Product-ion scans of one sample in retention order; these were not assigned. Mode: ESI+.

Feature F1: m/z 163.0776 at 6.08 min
104.851 / 31
105.030 / 42
125.849 / 56
131.059 / 77
141.983 / 44
144.169 / 14
146.077 / 39
154.135 / 33
161.103 / 100
163.079 / 51

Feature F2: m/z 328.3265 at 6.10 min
97.062 / 19
105.069 / 29
109.920 / 3
123.111 / 15
154.998 / 20
227.161 / 27
229.121 / 26
239.240 / 35
254.155 / 26
266.234 / 19
267.278 / 26
268.001 / 22
271.223 / 19
281.298 / 18
286.279 / 19
287.099 / 19
292.312 / 19
293.102 / 7
293.255 / 21
307.143 / 15
309.194 / 19
310.310 / 100
311.125 / 9
311.311 / 24
313.175 / 28
313.316 / 24
316.172 / 9
322.957 / 5
325.318 / 4
326.320 / 24
328.322 / 23

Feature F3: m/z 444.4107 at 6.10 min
110.919 / 65
161.143 / 57
172.827 / 65
180.030 / 33
191.151 / 40
195.192 / 41
197.229 / 48
208.205 / 39
217.869 / 55
241.066 / 43
257.063 / 50
258.978 / 23
281.254 / 70
283.264 / 100
297.088 / 48
301.232 / 60
310.311 / 59
340.914 / 26
357.142 / 44
365.141 / 49
370.239 / 29
378.120 / 57
383.266 / 54
384.150 / 46
384.196 / 52
384.286 / 56
409.266 / 40
415.274 / 37
419.743 / 49
424.335 / 39
425.180 / 30
440.185 / 45
442.366 / 40

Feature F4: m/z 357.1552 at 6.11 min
81.965 / 5
199.059 / 23
199.216 / 17
201.125 / 21
205.198 / 23
230.194 / 25
232.073 / 33
246.732 / 19
255.187 / 24
273.117 / 24
277.211 / 18
283.264 / 30
296.221 / 17
296.297 / 100
312.331 / 18
313.179 / 28
314.183 / 26
322.253 / 10
322.278 / 30
326.166 / 15
330.728 / 18
332.196 / 29
338.336 / 14
339.347 / 30
340.334 / 26
355.159 / 17
355.212 / 23
355.278 / 21
355.367 / 25

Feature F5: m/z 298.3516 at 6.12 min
87.882 / 14
93.875 / 59
109.100 / 78
109.116 / 72
113.103 / 77
121.096 / 48
147.976 / 53
153.049 / 78
167.101 / 73
179.097 / 66
186.105 / 67
191.178 / 69
192.871 / 55
199.151 / 72
199.921 / 52
209.192 / 64
229.126 / 78
230.230 / 61
236.193 / 52
237.222 / 72
257.252 / 58
265.193 / 75
287.284 / 63
293.810 / 80
296.162 / 59
296.186 / 53
296.326 / 100

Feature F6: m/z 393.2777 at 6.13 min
168.809 / 10
187.151 / 11
191.090 / 9
197.041 / 18
201.088 / 12
213.058 / 18
216.233 / 11
245.062 / 12
270.983 / 14
302.162 / 14
307.220 / 11
311.171 / 14
327.878 / 12
332.112 / 9
333.144 / 100
334.147 / 27
347.946 / 10
350.102 / 13
351.123 / 11
355.271 / 11
358.708 / 12
362.203 / 16
368.915 / 9
369.133 / 9
371.159 / 11
373.224 / 11
374.421 / 9
375.246 / 16
375.284 / 12
378.320 / 12
379.196 / 11
387.147 / 9
391.210 / 12
391.278 / 11
391.738 / 12
393.272 / 40

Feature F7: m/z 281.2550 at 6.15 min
91.124 / 15
119.081 / 42
155.139 / 34
160.141 / 41
165.126 / 45
193.067 / 41
209.145 / 25
220.213 / 45
225.223 / 28
233.095 / 53
251.095 / 42
263.238 / 16
264.236 / 37
265.169 / 28
265.280 / 31
275.156 / 37
279.121 / 32
279.224 / 100
279.294 / 18
281.255 / 41

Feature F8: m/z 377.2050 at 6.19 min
80.937 / 5
107.086 / 6
149.138 / 6
150.068 / 5
161.930 / 3
181.159 / 2
184.001 / 2
213.102 / 5
219.780 / 4
233.117 / 4
233.181 / 4
268.167 / 3
275.140 / 2
276.168 / 4
288.185 / 5
296.940 / 6
297.238 / 100
298.242 / 13
299.064 / 3
299.251 / 4
300.293 / 2
316.980 / 4
317.207 / 5
322.178 / 7
334.165 / 4
335.166 / 3
343.226 / 4
343.705 / 5
345.245 / 4
349.690 / 3
358.294 / 4
359.255 / 5
361.242 / 4
362.192 / 6
375.256 / 10
375.346 / 3

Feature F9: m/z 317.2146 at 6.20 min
86.991 / 55
109.101 / 50
119.088 / 52
120.884 / 6
132.936 / 45
153.992 / 15
177.158 / 46
275.157 / 25
276.161 / 28
276.336 / 50
283.214 / 19
288.131 / 44
299.215 / 42
315.220 / 100

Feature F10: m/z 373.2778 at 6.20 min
117.881 / 37
129.089 / 33
155.107 / 30
157.099 / 38
167.037 / 23
171.102 / 36
173.042 / 25
187.130 / 45
221.115 / 38
246.879 / 33
247.771 / 27
250.148 / 27
267.017 / 26
268.266 / 32
269.266 / 23
275.259 / 29
282.276 / 36
282.337 / 31
283.261 / 25
297.238 / 25
311.073 / 28
326.047 / 38
333.157 / 30
334.150 / 29
353.256 / 34
354.256 / 23
355.253 / 23
366.211 / 27
367.735 / 27
370.328 / 25
371.156 / 100
371.186 / 25
371.238 / 52
371.330 / 24
371.356 / 28

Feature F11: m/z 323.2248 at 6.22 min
105.067 / 28
121.096 / 40
125.102 / 57
133.101 / 46
161.128 / 9
179.177 / 33
201.006 / 34
225.191 / 40
229.196 / 37
261.192 / 17
265.254 / 33
285.280 / 30
301.025 / 40
317.082 / 18
321.146 / 30
321.242 / 100

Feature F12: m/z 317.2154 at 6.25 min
134.078 / 30
207.112 / 7
217.158 / 21
232.030 / 14
239.249 / 25
294.096 / 25
314.782 / 26
315.103 / 28
315.139 / 7
315.225 / 100
315.273 / 18

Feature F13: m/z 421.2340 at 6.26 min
111.885 / 3
146.975 / 3
156.107 / 3
170.114 / 3
172.145 / 2
174.945 / 2
175.145 / 3
196.037 / 3
200.947 / 4
201.009 / 3
213.799 / 3
221.050 / 2
223.078 / 2
227.968 / 2
261.144 / 2
282.721 / 3
291.791 / 2
321.144 / 3
329.166 / 3
341.174 / 3
341.264 / 100
341.331 / 3
342.270 / 17
343.267 / 5
347.660 / 3
355.126 / 2
359.198 / 3
365.134 / 5
371.066 / 2
392.269 / 3
401.180 / 2
403.971 / 2
418.382 / 2
419.285 / 3

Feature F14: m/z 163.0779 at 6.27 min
97.922 / 60
105.032 / 65
106.040 / 65
106.851 / 17
107.034 / 67
120.113 / 100
144.099 / 42
145.075 / 60
146.096 / 58
160.109 / 76
161.107 / 32

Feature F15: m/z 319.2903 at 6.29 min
82.069 / 34
107.067 / 10
125.097 / 30
133.087 / 45
151.099 / 100
158.046 / 15
161.988 / 30
167.086 / 32
168.873 / 5
184.177 / 34
201.082 / 50
235.142 / 40
245.109 / 13
245.249 / 29
304.161 / 35
317.110 / 18

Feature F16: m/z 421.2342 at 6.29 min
120.084 / 4
135.002 / 4
144.061 / 4
167.109 / 5
197.176 / 6
209.050 / 5
230.859 / 4
241.131 / 4
244.131 / 6
267.248 / 4
292.257 / 5
293.183 / 4
299.800 / 7
306.341 / 4
321.131 / 4
322.152 / 5
340.168 / 5
341.266 / 100
341.862 / 5
342.268 / 42
342.363 / 3
344.339 / 4
367.994 / 3
377.210 / 5
383.139 / 7
401.296 / 5
419.131 / 6
419.174 / 6
419.270 / 7
419.298 / 5
419.392 / 4
421.230 / 71

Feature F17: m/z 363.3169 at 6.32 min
82.913 / 60
105.063 / 55
114.020 / 69
125.947 / 56
133.084 / 63
163.073 / 62
177.113 / 69
195.126 / 77
209.134 / 59
211.941 / 30
213.157 / 26
227.160 / 49
230.294 / 48
243.044 / 100
243.100 / 60
250.879 / 38
251.090 / 53
264.285 / 21
291.764 / 42
301.280 / 30
311.708 / 19
313.369 / 34
340.234 / 64
347.252 / 36
350.829 / 62
361.129 / 40

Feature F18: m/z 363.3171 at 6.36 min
97.101 / 79
133.087 / 24
177.126 / 86
187.007 / 59
195.123 / 100
204.077 / 79
219.025 / 90
222.103 / 9
239.182 / 64
257.239 / 48
265.186 / 88
302.190 / 64
303.291 / 60
305.209 / 72
318.171 / 22
326.007 / 57
332.689 / 83
344.181 / 83
361.113 / 69
361.235 / 41
361.340 / 69

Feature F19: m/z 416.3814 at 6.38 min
136.918 / 10
147.084 / 9
161.136 / 9
163.145 / 9
176.981 / 9
229.995 / 10
242.170 / 9
253.793 / 8
254.190 / 8
259.222 / 14
282.246 / 9
291.220 / 9
296.697 / 9
297.277 / 100
298.280 / 32
299.282 / 8
299.325 / 8
313.207 / 12
333.141 / 10
333.176 / 9
334.137 / 10
351.148 / 10
352.019 / 8
352.352 / 12
353.148 / 10
354.207 / 11
358.181 / 9
369.158 / 8
373.149 / 9
384.419 / 11
392.178 / 10
393.138 / 9
399.342 / 10
412.254 / 9
414.363 / 27
414.401 / 10

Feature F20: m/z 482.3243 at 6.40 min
82.064 / 11
107.963 / 11
109.107 / 13
112.073 / 12
133.087 / 16
173.094 / 10
182.049 / 11
218.984 / 11
225.149 / 10
243.227 / 11
246.057 / 10
252.859 / 11
256.145 / 15
260.110 / 10
277.794 / 11
283.113 / 12
283.263 / 100
284.265 / 25
287.250 / 10
288.259 / 11
301.131 / 12
313.266 / 10
320.394 / 15
325.153 / 13
327.198 / 15
327.230 / 10
349.009 / 10
365.150 / 10
365.224 / 12
369.263 / 14
381.676 / 12
402.353 / 62
403.360 / 16
404.372 / 12
439.788 / 12
450.158 / 10

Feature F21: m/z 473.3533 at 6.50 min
102.073 / 72
113.979 / 100
133.084 / 70
150.824 / 80
160.131 / 59
173.079 / 88
179.102 / 82
227.746 / 66
243.088 / 77
246.075 / 84
247.213 / 56
288.925 / 59
309.186 / 52
314.257 / 87
331.296 / 59
332.267 / 88
347.166 / 69
349.161 / 48
391.186 / 59
392.191 / 85
393.295 / 56
424.198 / 82
431.121 / 61
431.216 / 54
433.235 / 61
447.278 / 95
448.175 / 54
453.342 / 75
456.339 / 61
459.277 / 72
469.238 / 61
470.318 / 59
471.251 / 69
471.305 / 92
471.340 / 49
471.413 / 57

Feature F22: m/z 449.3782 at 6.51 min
121.063 / 42
125.099 / 44
126.056 / 55
131.074 / 42
133.085 / 33
145.102 / 31
193.092 / 34
221.989 / 40
222.971 / 42
223.132 / 30
244.956 / 38
257.241 / 29
275.199 / 33
283.171 / 61
285.075 / 32
295.231 / 37
313.062 / 32
314.949 / 32
324.338 / 37
346.319 / 30
351.231 / 34
354.218 / 32
364.160 / 29
365.144 / 32
371.158 / 29
385.168 / 31
390.175 / 29
404.780 / 35
425.277 / 38
432.258 / 29
436.227 / 35
446.309 / 75
446.414 / 30
447.231 / 43
447.292 / 64
447.422 / 100

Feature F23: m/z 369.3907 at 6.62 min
90.069 / 39
91.054 / 42
97.967 / 36
107.071 / 100
125.915 / 39
134.039 / 43
134.102 / 45
155.109 / 35
183.103 / 37
188.026 / 41
188.092 / 39
227.127 / 83
228.130 / 43
240.133 / 34
274.892 / 29
277.223 / 36
283.257 / 31
293.241 / 39
310.283 / 33
311.293 / 38
316.196 / 43
324.321 / 41
325.330 / 65
333.287 / 31
336.135 / 35
348.703 / 32
367.181 / 38
367.255 / 44
367.283 / 37

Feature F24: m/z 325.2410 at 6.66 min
129.086 / 56
129.138 / 43
143.119 / 47
153.128 / 46
177.993 / 63
183.060 / 58
186.221 / 41
199.028 / 49
213.136 / 41
214.265 / 66
221.213 / 43
222.146 / 50
253.761 / 57
258.959 / 36
264.124 / 69
265.251 / 58
267.961 / 49
272.091 / 47
272.184 / 66
278.139 / 34
281.291 / 52
285.193 / 28
285.267 / 54
300.124 / 48
319.063 / 40
322.745 / 36
323.256 / 100
323.318 / 37

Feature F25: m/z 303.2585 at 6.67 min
95.085 / 32
109.109 / 30
124.117 / 12
127.144 / 38
134.102 / 32
141.161 / 29
161.047 / 14
167.969 / 7
180.100 / 34
190.169 / 21
191.853 / 10
194.086 / 34
204.088 / 26
209.088 / 27
211.204 / 100
211.237 / 20
212.202 / 45
215.108 / 21
222.137 / 31
223.096 / 29
227.163 / 29
229.036 / 22
229.232 / 42
240.152 / 31
243.209 / 29
244.990 / 23
247.169 / 8
249.157 / 22
285.242 / 64
285.724 / 10
286.240 / 61
287.226 / 26
287.260 / 32
287.935 / 18
301.121 / 23

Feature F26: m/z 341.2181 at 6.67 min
109.101 / 58
117.055 / 59
130.074 / 64
132.072 / 22
155.157 / 72
163.076 / 51
167.093 / 64
173.025 / 64
222.158 / 53
227.121 / 65
235.145 / 64
265.131 / 65
266.036 / 38
281.184 / 50
283.256 / 54
284.091 / 53
297.022 / 19
301.208 / 68
305.248 / 73
321.210 / 59
323.207 / 100
327.241 / 24
338.130 / 49
338.280 / 31

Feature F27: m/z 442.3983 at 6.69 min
99.046 / 18
121.068 / 12
127.144 / 11
128.061 / 19
134.120 / 11
135.111 / 11
137.105 / 14
138.931 / 16
143.040 / 15
145.138 / 15
146.101 / 12
151.108 / 16
177.116 / 19
177.826 / 13
191.178 / 13
208.073 / 16
231.149 / 12
254.148 / 20
256.215 / 12
309.274 / 100
315.193 / 14
329.801 / 14
338.335 / 12
341.218 / 14
341.270 / 17
342.326 / 14
351.198 / 12
353.166 / 13
365.730 / 20
399.285 / 13
403.679 / 13
423.195 / 22
425.774 / 12
434.362 / 12
439.358 / 12
440.339 / 20

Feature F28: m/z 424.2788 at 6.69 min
119.012 / 24
125.061 / 20
136.054 / 20
140.142 / 18
142.935 / 21
173.081 / 17
205.164 / 24
222.066 / 22
225.107 / 20
227.130 / 20
239.138 / 19
244.996 / 19
255.133 / 21
267.215 / 23
289.152 / 22
292.199 / 21
296.179 / 22
309.276 / 37
324.322 / 100
343.164 / 19
368.322 / 17
377.272 / 28
399.193 / 17
409.289 / 16
413.276 / 24
414.280 / 18
419.269 / 30
421.755 / 19
421.794 / 27
422.290 / 17

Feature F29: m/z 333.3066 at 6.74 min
108.993 / 76
127.149 / 100
133.085 / 86
157.988 / 67
179.065 / 25
183.823 / 29
198.027 / 86
205.093 / 65
211.084 / 55
218.092 / 53
225.149 / 69
249.141 / 84
262.184 / 59
270.181 / 10
296.203 / 51
311.198 / 74
325.773 / 69
331.101 / 63
331.227 / 71

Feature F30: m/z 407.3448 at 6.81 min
111.110 / 8
112.117 / 7
113.133 / 9
117.089 / 8
124.080 / 9
133.084 / 51
133.984 / 10
134.088 / 8
135.103 / 8
139.004 / 7
149.087 / 8
151.094 / 15
169.192 / 8
177.112 / 44
178.118 / 8
188.010 / 9
193.953 / 8
213.217 / 16
214.215 / 8
221.138 / 23
239.147 / 100
240.148 / 13
243.171 / 8
257.245 / 25
258.252 / 10
276.998 / 10
279.072 / 8
301.272 / 19
315.673 / 9
319.283 / 12
320.283 / 7
363.302 / 12
364.293 / 8
364.346 / 8
383.458 / 8
394.847 / 8

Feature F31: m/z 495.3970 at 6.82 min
103.073 / 34
117.070 / 27
117.089 / 25
127.144 / 34
132.099 / 30
133.085 / 100
169.186 / 28
170.192 / 28
177.110 / 55
178.974 / 32
213.221 / 30
221.133 / 30
255.190 / 45
270.069 / 26
301.269 / 28
303.013 / 34
309.200 / 31
321.184 / 35
327.200 / 41
327.276 / 26
353.207 / 32
363.297 / 31
368.185 / 36
377.210 / 25
383.186 / 41
384.141 / 31
384.176 / 26
401.316 / 28
408.335 / 32
429.329 / 28
451.359 / 29
458.795 / 35
459.336 / 35
477.295 / 25
478.361 / 29
495.390 / 52

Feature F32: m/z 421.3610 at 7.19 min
93.919 / 43
111.108 / 27
131.072 / 48
133.088 / 67
135.044 / 31
141.093 / 36
149.097 / 31
151.099 / 41
177.112 / 36
183.214 / 38
212.152 / 31
227.232 / 29
239.150 / 100
240.164 / 32
253.838 / 32
255.228 / 34
271.262 / 67
279.195 / 29
302.975 / 34
315.286 / 75
325.264 / 37
334.171 / 29
336.205 / 52
340.194 / 35
341.233 / 30
363.204 / 28
367.010 / 44
367.312 / 39
368.220 / 27
377.330 / 27
383.366 / 36
387.339 / 35
401.799 / 43
419.164 / 27
419.241 / 28
419.278 / 32

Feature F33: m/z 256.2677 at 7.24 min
115.057 / 100
117.066 / 92
144.917 / 90
163.150 / 22
174.990 / 92
188.996 / 69
189.999 / 98
224.120 / 51
239.240 / 88

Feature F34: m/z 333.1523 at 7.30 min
147.113 / 66
150.136 / 73
175.148 / 95
189.881 / 42
208.174 / 95
211.237 / 53
233.065 / 66
239.240 / 100
240.238 / 54
257.248 / 81
260.267 / 85
285.179 / 56
301.318 / 56
331.191 / 73

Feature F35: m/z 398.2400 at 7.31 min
95.085 / 35
133.094 / 42
142.931 / 35
149.021 / 36
150.029 / 44
153.848 / 31
164.069 / 30
178.160 / 40
193.250 / 31
196.054 / 38
212.065 / 39
223.150 / 30
224.081 / 43
225.057 / 34
239.092 / 45
240.103 / 100
241.097 / 35
247.116 / 30
250.082 / 37
266.078 / 69
268.105 / 48
276.147 / 31
276.343 / 30
296.131 / 33
311.297 / 33
327.111 / 36
331.090 / 35
333.140 / 49
348.161 / 41
357.209 / 46
358.169 / 38
370.783 / 56
383.331 / 35
395.354 / 35
396.319 / 39
396.364 / 54

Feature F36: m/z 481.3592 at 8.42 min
122.099 / 20
124.959 / 27
135.002 / 34
135.048 / 26
173.089 / 27
200.857 / 31
211.978 / 22
225.104 / 25
230.070 / 24
251.191 / 25
286.963 / 27
293.292 / 22
294.701 / 31
296.902 / 20
301.280 / 23
307.185 / 21
325.188 / 20
339.240 / 21
381.311 / 20
402.226 / 22
410.865 / 22
425.117 / 20
437.410 / 25
461.391 / 34
465.255 / 22
467.537 / 25
478.405 / 24
479.328 / 100

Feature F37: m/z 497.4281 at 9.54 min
135.009 / 68
173.191 / 68
215.922 / 55
226.950 / 100
253.818 / 46
277.067 / 55
277.157 / 60
292.358 / 45
298.829 / 64
311.872 / 51
333.160 / 67
342.959 / 47
346.291 / 58
359.797 / 54
362.926 / 46
366.049 / 49
388.255 / 60
410.384 / 73
425.367 / 45
428.220 / 60
454.334 / 50
457.048 / 50
457.091 / 46
457.308 / 53
461.215 / 45
464.687 / 51
467.196 / 53
467.373 / 94
481.360 / 64
493.707 / 56
495.270 / 60
495.392 / 67

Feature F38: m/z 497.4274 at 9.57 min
129.992 / 33
135.009 / 43
179.078 / 72
226.952 / 52
228.954 / 35
264.839 / 45
284.175 / 44
315.005 / 31
362.915 / 100
427.208 / 35
447.930 / 57
465.315 / 45
485.013 / 31
493.845 / 45
494.270 / 46
494.318 / 49
495.272 / 38
495.323 / 37
495.387 / 46
495.567 / 42
495.921 / 53

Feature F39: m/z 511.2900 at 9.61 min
142.939 / 100
143.941 / 17
226.951 / 18
244.125 / 12
245.212 / 21
262.029 / 19
269.263 / 16
269.985 / 19
270.197 / 16
270.974 / 14
293.115 / 21
296.179 / 15
296.899 / 16
306.962 / 18
309.943 / 18
309.989 / 11
340.256 / 20
369.137 / 19
385.250 / 19
397.220 / 15
469.328 / 10
477.503 / 13
479.335 / 42
479.847 / 20
499.972 / 13
507.328 / 14
508.325 / 15
508.831 / 11
508.876 / 15
509.248 / 15
509.346 / 15
509.428 / 18
511.283 / 33

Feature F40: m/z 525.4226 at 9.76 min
111.110 / 65
142.936 / 67
243.936 / 59
256.955 / 59
265.962 / 60
278.714 / 86
292.928 / 51
302.224 / 57
307.726 / 78
331.199 / 52
353.290 / 62
359.308 / 60
387.018 / 59
393.323 / 54
394.335 / 51
405.434 / 84
430.862 / 54
441.326 / 68
442.221 / 67
447.296 / 59
479.991 / 59
497.750 / 98
500.957 / 62
505.327 / 65
519.377 / 60
522.010 / 83
522.352 / 81
522.682 / 100
523.238 / 56
523.289 / 68
523.354 / 67
523.520 / 54
523.589 / 92
523.690 / 68

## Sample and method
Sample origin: Homo sapiens
Acquired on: maXis
Material: skin swab
Method: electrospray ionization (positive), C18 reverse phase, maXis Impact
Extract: ethanol-water (1:1)
Clinical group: healthy
Data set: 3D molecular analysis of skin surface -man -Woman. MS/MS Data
